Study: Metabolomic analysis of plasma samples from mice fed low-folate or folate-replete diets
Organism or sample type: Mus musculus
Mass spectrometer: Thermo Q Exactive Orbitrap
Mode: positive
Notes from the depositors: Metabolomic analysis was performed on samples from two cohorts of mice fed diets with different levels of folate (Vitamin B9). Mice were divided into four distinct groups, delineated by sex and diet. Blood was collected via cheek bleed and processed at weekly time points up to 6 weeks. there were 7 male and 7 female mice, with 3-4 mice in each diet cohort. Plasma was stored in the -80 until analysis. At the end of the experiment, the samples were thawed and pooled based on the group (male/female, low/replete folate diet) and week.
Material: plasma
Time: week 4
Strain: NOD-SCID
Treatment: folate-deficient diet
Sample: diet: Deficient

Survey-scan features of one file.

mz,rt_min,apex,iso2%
210.089,18.57,8.2e4,-
245.979,18.57,7.7e4,-
673.229,18.57,6.0e4,-
232.040,18.57,5.7e4,-
115.095,18.57,4.5e4,-
444.770,18.57,4.3e4,-
290.884,18.59,4.6e5,-
243.981,18.59,4.4e5,-
356.856,18.59,2.7e5,-
372.829,18.59,2.2e5,-
396.848,18.59,1.9e5,-
478.794,18.59,1.6e5,-
462.820,18.59,1.5e5,-
412.822,18.59,1.4e5,-
78.956,18.59,1.3e5,-
388.803,18.59,1.3e5,-
494.768,18.59,8.3e4,-
96.928,18.59,4.3e4,-
306.858,18.61,3.6e5,-
94.930,18.61,2.6e5,-
198.923,18.61,1.8e5,-
282.839,18.61,1.6e5,-
184.920,18.61,1.6e5,-
266.151,18.61,7.1e4,-
518.786,18.61,6.2e4,-
292.882,18.61,6.1e4,-
584.758,18.61,6.0e4,-
162.899,18.63,2.9e5,-
322.832,18.63,1.6e5,-
200.894,18.63,1.4e5,-
224.912,18.63,1.2e5,-
178.873,18.63,1.2e5,-
428.796,18.63,9.1e4,-
308.856,18.63,8.0e4,-
277.095,18.63,6.5e4,-
169.122,18.63,6.0e4,-
90.063,18.63,5.8e4,-
404.777,18.63,5.7e4,-
135.107,18.63,5.2e4,-
374.828,18.63,5.1e4,-
212.077,18.63,5.0e4,-
158.118,18.63,4.7e4,-
133.086,18.63,4.6e4,-
298.813,18.63,4.5e4,-
254.045,18.63,4.2e4,-
266.865,18.65,3.2e5,-
338.806,18.65,5.0e4,-
421.173,18.67,3.4e5,-
534.761,18.67,5.1e4,-
351.131,18.67,5.1e4,-
268.864,18.67,4.9e4,-
510.741,18.67,4.9e4,-
429.240,18.70,1.0e5,-
253.052,18.70,6.8e4,-
284.867,18.70,6.6e4,-
130.032,18.74,4.8e4,-
334.874,18.74,4.4e4,-
250.891,18.76,3.9e5,-
160.097,18.76,5.5e4,-
156.102,18.76,5.0e4,-
233.915,18.78,1.9e5,-
162.076,18.78,4.6e4,-
215.223,18.78,4.5e4,-
125.107,18.80,9.5e4,-
461.138,18.80,8.8e4,-
218.896,18.80,6.7e4,-
202.918,18.80,5.7e4,-
113.090,18.80,5.6e4,-
119.086,18.84,4.7e4,-
371.315,18.84,4.6e4,-
209.069,18.86,1.1e5,-
163.075,18.86,8.3e4,-
161.096,18.86,6.6e4,-
229.199,18.86,5.3e4,-
200.164,18.86,4.3e4,-
135.096,18.88,6.2e4,-
202.934,18.88,6.2e4,-
292.908,18.88,4.9e4,-
126.074,18.88,4.5e4,-
308.885,18.88,4.5e4,-
212.011,18.90,1.0e5,-
217.107,18.90,8.5e4,-
136.062,18.90,8.2e4,-
393.290,18.90,5.8e4,-
140.971,18.90,5.4e4,-
173.117,18.92,1.3e5,-
171.138,18.92,1.1e5,-
114.055,18.92,4.6e4,-
234.918,18.94,3.9e5,-
135.107,18.94,5.0e4,-
183.102,18.94,4.3e4,-
226.937,18.98,7.3e4,-
277.199,19.00,8.1e4,-
199.144,19.00,5.1e4,-
158.154,19.02,2.0e5,-
142.086,19.02,8.5e4,-
212.112,19.02,7.5e4,-
181.939,19.02,7.1e4,-
146.165,19.02,6.2e4,-
250.178,19.02,5.0e4,-
